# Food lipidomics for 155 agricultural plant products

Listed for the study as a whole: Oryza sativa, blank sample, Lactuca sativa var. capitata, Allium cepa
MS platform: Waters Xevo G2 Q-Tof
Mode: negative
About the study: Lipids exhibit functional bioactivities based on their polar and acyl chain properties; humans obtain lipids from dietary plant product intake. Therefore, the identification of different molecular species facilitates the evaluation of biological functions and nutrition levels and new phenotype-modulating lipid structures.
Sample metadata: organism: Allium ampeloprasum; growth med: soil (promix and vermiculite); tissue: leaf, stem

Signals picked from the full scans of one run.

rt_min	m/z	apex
5.10	830.595	6.6e2
5.10	1083.498	6.3e2
5.11	826.653	4.5e2
5.11	1112.499	2.8e2
5.11	101.932	2.6e2
5.11	826.568	5.7e2
5.11	137.009	4.1e2
5.12	695.475	6.2e2
5.12	723.533	5.6e2
5.12	627.543	3.9e2
5.12	1037.518	3.7e2
5.12	797.606	3.0e2
5.12	833.601	2.5e2
5.12	626.550	7.3e2
5.12	199.808	5.8e2
5.12	828.576	4.4e2
5.12	255.819	3.7e2
5.12	600.542	3.3e2
5.12	800.560	2.2e2
5.12	695.458	5.7e2
5.12	1021.476	5.1e2
5.12	1023.491	4.7e2
5.12	983.533	4.3e2
5.13	672.463	6.2e2
5.13	1010.530	3.0e2
5.13	601.524	3.0e2
5.14	832.626	5.0e2
5.14	764.613	1.9e2
5.14	1085.490	5.4e2
5.14	1086.475	2.0e2
5.15	927.690	6.5e2
5.15	1000.539	6.2e2
5.15	144.877	3.3e2
5.15	1020.549	3.1e2
5.15	182.840	2.7e2
5.16	221.842	7.6e2
5.16	1014.547	4.9e2
5.16	957.526	4.8e2
5.16	1084.496	4.4e2
5.16	967.544	4.1e2
5.16	1021.576	3.9e2
5.16	958.542	3.5e2
5.16	1013.539	3.0e2
5.17	936.522	5.2e2
5.17	935.525	4.2e2
5.17	320.715	3.4e2
5.17	1002.567	3.0e2
5.19	1289.930	6.0e2
5.19	199.804	4.9e2
5.19	255.821	4.8e2
5.19	1032.561	2.6e2
5.21	1070.377	2.4e2
5.23	990.571	7.6e2
5.23	221.846	6.3e2
5.23	1039.453	6.0e2
5.23	984.552	4.1e2
5.23	1074.388	3.1e2
5.23	963.552	3.1e2
5.25	1071.385	7.6e2
5.25	195.810	7.2e2
5.25	1010.459	5.4e2
5.25	1029.428	4.2e2
5.25	1013.559	3.6e2
5.25	941.996	3.5e2
5.25	942.090	2.5e2
5.25	1029.569	1.9e2
5.27	1026.546	3.9e2
5.27	322.719	3.5e2
5.27	937.240	3.0e2
5.29	890.683	6.8e2
5.29	961.527	6.0e2
5.29	1020.526	5.4e2
5.29	962.544	3.8e2
5.29	1001.688	3.2e2
5.29	1099.472	2.9e2
5.29	968.554	2.2e2
5.29	528.485	1.9e2
5.31	200.859	2.5e2
5.32	999.567	6.4e2
5.32	134.895	2.6e2
5.33	844.593	4.7e2
5.33	996.568	2.7e2
5.33	106.041	2.4e2
5.33	148.050	2.3e2
5.34	169.877	1.9e2
5.35	886.661	4.4e2
5.35	853.627	3.1e2
5.35	764.602	3.0e2
5.35	840.570	2.6e2
5.36	995.572	5.6e2
5.36	854.597	3.1e2
5.36	912.678	3.0e2
5.37	952.506	4.7e2
5.37	219.848	4.6e2
5.37	828.582	3.6e2
5.37	199.809	3.3e2
5.37	887.665	2.9e2
5.37	499.407	2.2e2
5.38	766.623	4.3e2
5.38	144.885	2.4e2
5.38	697.477	4.6e2
5.38	672.449	3.5e2
5.38	1240.814	3.2e2
5.38	734.570	2.2e2
5.38	985.657	2.1e2
5.38	941.679	2.1e2
5.39	803.572	5.2e2
5.39	697.489	4.3e2
5.39	858.625	7.4e2
5.39	873.689	5.6e2
5.39	952.518	3.2e2
5.39	694.461	2.6e2
5.40	123.054	3.4e2
5.40	320.716	3.4e2
5.40	991.527	2.6e2
5.40	868.616	7.6e2
5.40	219.845	6.5e2
5.40	763.602	3.0e2
5.40	923.632	2.2e2
5.40	491.483	6.5e2
5.40	871.677	5.8e2
5.40	160.843	3.0e2
5.40	864.575	2.4e2
5.40	696.468	2.3e2
5.41	199.806	5.4e2
5.41	201.957	1.9e2
5.41	868.599	6.5e2
5.41	826.567	6.3e2
5.41	974.723	5.0e2
5.41	887.653	4.8e2
5.41	813.638	3.8e2
5.41	830.589	2.9e2
5.41	701.596	2.5e2
5.42	671.463	7.1e2
5.42	801.593	6.0e2
5.42	674.571	4.6e2
5.42	984.633	3.4e2
5.42	924.646	3.0e2
5.42	829.618	2.9e2
5.42	889.658	2.4e2
5.42	797.570	6.6e2
5.42	884.642	4.4e2
5.43	844.596	5.9e2
5.43	712.601	5.0e2
5.43	535.474	4.5e2
5.43	673.566	4.5e2
5.43	975.718	3.6e2
5.43	942.564	2.1e2
5.44	856.607	6.6e2
5.46	670.447	4.1e2
5.46	142.883	3.1e2
5.46	646.543	3.0e2
5.48	195.808	5.6e2
5.48	996.559	4.6e2
5.48	867.627	3.7e2
5.48	869.590	3.2e2
5.49	902.693	6.9e2
5.52	868.615	6.7e2
5.52	896.575	4.6e2
5.52	559.471	4.0e2
5.54	952.543	7.5e2
5.54	691.427	7.4e2
5.54	957.539	4.9e2
5.54	1011.575	3.6e2
5.54	596.541	3.3e2
5.57	951.550	6.6e2
5.57	123.058	4.1e2
5.57	987.553	4.0e2
5.57	221.847	3.2e2
5.57	962.554	3.0e2
5.58	219.847	4.5e2
5.58	1005.709	2.9e2
5.58	827.563	2.0e2
5.59	714.508	1.9e2
5.60	674.577	7.1e2
5.60	557.458	4.1e2
5.61	199.802	4.0e2
5.61	485.288	2.0e2
5.61	195.812	7.3e2
5.62	846.613	4.8e2
5.62	874.627	3.3e2
5.62	927.689	1.9e2
5.62	587.460	3.5e2
5.62	828.561	2.6e2
5.63	701.604	4.8e2
5.63	555.514	3.9e2
5.63	844.643	5.9e2
5.63	826.557	5.7e2
5.64	884.645	6.2e2
5.64	142.882	3.8e2
5.64	134.036	3.5e2
5.64	714.625	2.2e2
5.64	898.644	6.9e2
5.64	672.468	4.8e2
5.64	990.489	3.0e2
5.64	682.629	2.5e2
5.64	696.467	6.0e2
5.64	693.453	4.1e2
5.64	858.615	3.4e2
5.64	895.651	3.4e2
